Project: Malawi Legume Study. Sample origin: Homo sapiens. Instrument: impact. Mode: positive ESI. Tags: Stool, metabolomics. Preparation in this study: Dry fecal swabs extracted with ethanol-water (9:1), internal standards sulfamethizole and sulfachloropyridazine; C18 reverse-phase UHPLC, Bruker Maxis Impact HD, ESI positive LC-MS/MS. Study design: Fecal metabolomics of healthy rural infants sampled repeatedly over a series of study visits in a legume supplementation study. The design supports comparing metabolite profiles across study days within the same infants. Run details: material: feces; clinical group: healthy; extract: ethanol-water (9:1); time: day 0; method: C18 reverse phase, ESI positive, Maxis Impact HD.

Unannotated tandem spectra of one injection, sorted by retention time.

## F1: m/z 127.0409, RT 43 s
127.0385:100 120.9804:5 116.9682:11 108.0486:6 102.9728:5 102.9584:6 95.0208:6 84.9595:45 81.0638:4

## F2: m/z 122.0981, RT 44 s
122.0979:22 110.0136:11 107.0219:9 106.0703:9 105.0696:100

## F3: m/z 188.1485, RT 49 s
188.1474:28 182.9554:3 181.9488:10 169.1332:4 162.0116:3 153.0868:3 151.0009:6 147.1460:5 147.0389:3 146.9584:4 146.9331:6 146.1391:6 145.9434:3 145.1334:100 145.0514:4 142.9654:3 140.0651:4 134.9440:5 130.0075:4 129.1071:11 128.1072:46 115.0537:5 114.9701:4 114.0546:3 87.1042:5 86.9785:3 86.0962:53

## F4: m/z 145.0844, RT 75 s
145.0860:29 132.0157:14 131.9805:20 129.8956:18 127.0429:19 125.9824:18 122.0190:100 119.0488:16 116.9962:21 104.0438:27 99.0415:35 98.0979:25 86.9911:22 84.9604:76

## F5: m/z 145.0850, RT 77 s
145.0874:60 138.9992:64 126.0475:45 125.9887:53 122.0190:79 115.0545:45 104.0433:45 102.9678:100 100.0233:72 99.0430:98 86.0973:85 85.0321:74

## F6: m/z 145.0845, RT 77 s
145.0882:100 143.0738:64 142.0272:47 132.0715:48 130.0067:47 128.0472:45 127.0386:74 122.0211:64 121.9638:24 118.0599:45 116.9700:36 115.0530:45 112.0065:29 87.0052:39 84.9582:33

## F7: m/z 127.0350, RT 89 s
127.0383:100 121.0349:3 102.9711:11 84.9599:36 83.0445:4

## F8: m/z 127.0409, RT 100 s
127.0389:100 111.9944:7 102.9712:14 102.9500:4 99.0451:3 90.9493:4 84.9593:55

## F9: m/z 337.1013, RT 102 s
335.1872:23 335.0611:38 331.1766:29 328.1797:44 320.9441:34 314.7057:44 300.0508:39 299.9423:21 283.0322:27 282.0262:28 277.0056:32 275.1682:21 266.9068:34 266.0739:39 261.0890:24 252.9539:22 247.1074:37 246.0847:33 225.0027:39 214.9849:37 188.9237:21 170.9979:20 160.0381:35 130.0646:100 127.0847:22 121.0696:30 105.0443:32

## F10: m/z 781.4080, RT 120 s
781.4091:100 777.8470:8 732.5274:7 724.8558:7 647.0111:7 637.1202:6 626.2963:10 597.3284:8 581.7356:6 571.9299:6 559.1815:6 553.2980:7 528.4579:7 509.3031:6 457.2357:7 426.1002:6 368.2146:10 367.1989:20 367.1507:8 361.0575:6 357.2032:7 356.2031:12 355.2070:11 337.1088:6 326.1705:6 263.1563:9 256.1618:7 242.1080:7 229.1251:6 209.0918:8 201.1235:11 188.1132:11 187.1080:16 181.0963:14 172.1171:7 171.1099:13

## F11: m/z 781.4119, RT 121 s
781.4135:100 763.3922:7 719.2555:8 654.2318:9 646.9849:6 638.3961:7 636.6768:7 627.1424:7 611.3116:6 562.0211:9 554.3005:6 553.2990:28 547.8419:7 546.1122:8 544.7012:6 511.7675:7 483.7365:7 411.8011:6 382.1843:6 367.1964:35 366.1462:9 356.2059:6 355.2025:20 355.1129:10 281.1363:6 240.1399:6 229.1242:17 199.1140:12 187.1079:71 187.0693:6 181.1077:9 171.1089:8 169.0975:9 159.0413:6 143.0686:6 100.0745:6

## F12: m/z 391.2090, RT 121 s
389.0982:7 384.2185:15 381.4476:7 369.8674:7 368.9028:6 368.2109:12 367.1984:17 362.0479:6 349.9546:10 343.0888:7 341.7455:11 331.0797:7 330.0656:10 326.1805:7 312.9464:8 295.9839:7 291.8044:10 280.1521:9 276.1200:9 263.1392:8 247.9319:8 229.1184:17 219.9520:11 212.9203:6 209.1080:7 201.1228:10 200.1100:7 189.1187:10 188.0979:8 187.1087:100 183.1121:10 181.0983:17 171.1174:7 168.0652:7 155.1199:6 129.1066:7

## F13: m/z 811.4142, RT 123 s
811.4152:100 809.0961:6 801.3121:8 794.4194:7 739.7268:6 717.5450:8 673.5012:7 666.7313:7 649.1896:8 615.5684:8 601.3968:8 590.6576:9 589.5687:9 583.2935:16 562.2037:8 551.7910:6 520.7655:6 505.2094:9 495.0883:6 490.8458:6 478.2268:7 417.2979:8 397.2156:8 385.2115:20 382.1219:7 379.1969:7 373.1220:9 323.9083:6 300.9951:9 274.0890:6 229.1228:7 214.0753:8 199.1147:8 187.1110:25 181.0992:15 168.0670:13

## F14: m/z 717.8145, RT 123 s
708.8068:6 705.3589:20 705.2216:8 704.3635:18 667.2654:7 627.2675:6 623.1629:7 613.6425:6 590.2975:7 589.2903:10 581.3829:7 572.2888:6 571.2873:7 567.6982:7 541.1004:6 532.9989:7 461.2411:7 443.1819:6 367.1351:15 366.1400:86 364.9982:7 345.1860:7 267.0912:8 261.1237:10 233.1240:9 226.1240:7 205.0876:14 204.0877:71 203.0853:6 186.0773:15 168.0674:45 144.0650:17 139.0612:11 138.0559:100 136.0710:7 126.0548:9

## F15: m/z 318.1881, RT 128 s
318.1886:100 316.2220:15 312.0941:8 308.1349:12 295.0862:8 294.0447:10 277.1164:9 277.0627:8 276.9783:6 274.9635:7 274.1031:9 264.0036:8 262.1195:6 259.1181:17 248.0922:6 246.1200:5 241.0054:7 232.9915:7 222.9540:9 214.9598:12 203.0954:7 201.0941:7 194.1337:7 189.0200:9 176.1039:8 175.0951:11 157.0783:6 150.0462:13 136.0760:6 130.0494:9 121.0671:11 118.0870:8 111.0806:10 84.0447:8

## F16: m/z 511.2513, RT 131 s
509.2725:15 486.2710:16 481.1533:7 480.1358:7 427.0714:8 385.2077:93 375.4157:9 369.2200:8 366.1462:9 332.0110:10 297.1943:9 296.1635:11 289.1598:13 288.1608:9 272.1674:7 268.0357:7 232.1362:9 225.9567:7 205.0870:9 204.0875:100 199.1143:13 197.1245:17 186.0779:35 171.1144:15 168.0721:8 158.9993:8 152.1110:10 144.0644:31 143.1146:10 138.0532:21 127.0379:10 126.0545:17 115.0386:8 98.0618:12 91.0414:8 91.0047:8

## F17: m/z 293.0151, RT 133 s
293.0167:100 291.0858:7 277.8806:4 275.0962:17 271.0350:6 235.1305:5 231.0583:5 229.1195:5 228.9845:5 227.1074:12 225.0484:5 219.0339:5 216.0546:6 215.0402:6 202.9871:8 201.1292:9 190.9664:5 186.0832:6 179.0037:5 176.9991:5 174.9974:7 169.0449:6 153.0493:7 151.0809:6 147.0399:5 139.0375:8 124.0459:7 123.0411:6 109.0998:5 100.0778:7

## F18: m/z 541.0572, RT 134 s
273.0273:8 272.0345:13 271.0316:100 157.0118:3 156.0120:52

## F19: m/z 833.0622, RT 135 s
564.0472:4 563.0409:13 311.0248:6 295.0103:9 294.0174:13 293.0139:100

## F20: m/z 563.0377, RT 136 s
487.5248:11 486.2495:8 470.3925:11 469.5358:10 458.5612:8 458.1101:9 445.3910:15 434.1822:8 429.1271:10 428.2771:8 428.2215:11 424.9587:8 413.1809:9 401.0167:10 395.0066:8 392.0978:9 374.0311:10 350.9336:8 334.1381:9 324.0871:9 311.0194:23 308.9810:8 300.9973:9 294.0132:9 293.0120:100 283.0968:10 272.0145:10 271.0278:17 260.1395:9 256.1009:9 247.8853:11 247.0614:11 204.0849:11 185.9226:8 139.0681:8 126.0543:8

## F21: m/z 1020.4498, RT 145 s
1020.4518:100 900.4156:9 896.2310:7 875.4041:11 875.3545:8 874.3930:23 871.5131:8 857.3781:7 814.5206:6 810.3564:7 766.7676:9 738.0587:6 728.0882:7 716.6584:6 674.0794:9 673.3416:9 671.3122:17 653.2595:9 606.2637:6 567.2612:7 491.4926:9 442.1804:6 384.1610:8 380.1852:9 379.1760:6 366.1345:10 301.1275:11 284.1022:11 270.1463:12 256.1135:9 256.0869:9 225.1020:7 213.1212:36 204.0873:17 203.1003:6 144.0712:8

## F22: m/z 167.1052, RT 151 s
167.1049:100 165.0700:6 162.0072:34 153.9956:5 149.1050:8 149.0251:4 146.0555:4 145.0573:4 143.9964:43 143.9709:6 138.9950:10 125.9866:18 124.0858:6 120.0822:4 105.0324:3 102.9710:4 85.0415:3 84.9602:54

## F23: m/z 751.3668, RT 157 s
742.8749:8 733.2953:4 700.2943:4 670.8450:8 670.3453:5 589.3112:4 554.0253:4 552.0135:4 545.2903:39 528.2643:5 426.2368:12 384.1628:5 367.3452:5 367.1405:19 366.1382:100 361.0673:4 294.1783:9 284.2074:5 243.1037:4 216.0951:6 207.1056:4 206.0928:4 205.0905:7 204.0871:100 204.0225:4 199.1755:7 199.1137:7 186.0788:20 181.1001:10 169.1346:4 169.0688:10 168.0664:44 144.0685:9 139.0575:8 138.0568:54 126.0556:11

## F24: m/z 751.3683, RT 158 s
751.3596:8 731.2816:3 670.8447:4 670.3439:5 589.3118:7 546.2956:9 545.2902:16 545.2393:3 528.3143:2 528.2731:2 510.1411:3 487.7858:3 426.2396:4 368.1528:4 367.1432:12 366.1392:100 366.0946:4 365.9088:2 312.1912:3 295.1816:3 294.1797:5 227.1695:7 205.0901:12 204.0873:39 200.1874:2 199.1070:4 187.1411:3 187.0795:2 186.0763:16 181.0936:4 169.0701:3 168.0659:26 144.0633:3 139.0585:5 138.0552:40 126.0531:9

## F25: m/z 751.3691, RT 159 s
751.3663:7 671.8089:4 670.8411:7 650.2999:4 645.1695:4 589.3007:4 546.2988:5 546.1597:6 545.5159:4 545.2945:25 529.2000:4 528.2734:4 527.2755:4 521.3480:4 453.5325:5 427.2165:5 426.2395:5 425.2682:7 398.2806:4 367.1436:15 366.1410:100 366.0935:6 330.1643:6 312.1960:8 294.1855:5 227.1761:4 205.0933:6 204.0881:53 186.0766:21 181.1001:8 168.0658:42 145.0460:5 144.0683:7 139.0614:5 138.0536:51 126.0561:10

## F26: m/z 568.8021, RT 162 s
562.2616:11 550.2030:10 546.3088:12 545.2950:31 539.2743:12 504.8821:12 499.1887:11 487.7692:12 477.3260:12 431.4945:11 427.2203:12 406.0377:11 399.0985:10 386.7410:15 381.0234:10 353.1871:14 331.9191:13 329.1814:10 313.0040:10 312.0509:10 303.1561:10 298.1786:19 280.9603:10 234.1094:12 227.1706:11 220.0904:11 204.0869:100 199.1103:17 186.0771:52 181.0988:32 171.1123:14 160.1484:10 155.0801:12 144.0689:39 126.0574:18 86.0976:10

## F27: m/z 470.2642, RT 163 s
470.2697:100 454.4810:6 453.2340:7 441.1907:6 438.4140:7 431.9966:7 428.1664:7 422.5059:6 420.2715:6 405.6770:9 402.9744:7 400.8717:9 385.7091:10 376.0411:6 375.2258:7 342.2224:6 336.0865:9 332.1638:9 324.2328:37 301.8179:7 297.8548:8 289.1717:6 270.1558:7 266.1051:7 253.1975:6 248.0357:7 236.1335:38 235.1426:8 232.0436:6 226.1649:7 206.1223:9 191.0897:6 177.0529:7 147.0451:63 138.0920:8 98.0586:6

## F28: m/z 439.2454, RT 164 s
439.2451:26 376.9665:9 363.0996:10 362.2544:11 358.8696:9 323.0860:30 305.9618:8 294.9229:8 294.2166:13 293.2084:17 292.2017:56 291.0626:11 282.0135:8 277.1100:11 276.1773:12 276.1585:10 275.1748:19 265.9575:10 245.1285:8 221.1313:11 220.0496:15 206.1183:26 205.1030:8 204.1010:86 201.0521:12 198.1158:9 197.0217:8 175.0952:14 149.0195:8 148.0486:34 147.0427:100 142.0161:8 136.9174:8 136.0797:19 107.8750:8 105.0331:9

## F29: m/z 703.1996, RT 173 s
703.1988:100 701.6387:10 685.1835:11 679.5251:11 654.4893:10 651.9899:13 645.0132:10 644.0137:32 643.6176:10 626.3477:11 589.4467:10 582.0105:14 575.1851:10 543.1520:22 525.2115:10 479.1486:12 478.1324:11 411.0894:10 407.3170:14 404.7346:11 367.7198:10 353.9347:10 353.1150:10 352.1087:17 344.0616:11 336.1078:10 334.0920:20 331.2521:11 316.0844:19 270.0803:15 208.0668:28 204.0870:35 190.0533:30 174.0574:14 162.0548:70 91.0411:9

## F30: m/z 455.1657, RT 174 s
453.1964:10 428.9459:6 411.9442:7 411.1394:10 408.3769:6 378.2386:6 351.0891:8 333.0970:14 332.0976:100 320.2362:6 319.9623:6 314.0923:10 306.1366:8 301.0568:6 289.1050:6 285.1235:8 271.0956:5 260.1660:6 254.0470:7 252.9804:7 251.1399:6 243.0873:7 229.0507:7 224.2579:7 205.0103:5 197.1299:8 177.0530:6 169.0546:6 165.0726:6 164.0702:17 153.0256:7 140.0702:13 137.9896:8 136.0742:9 132.0537:5 115.0895:6
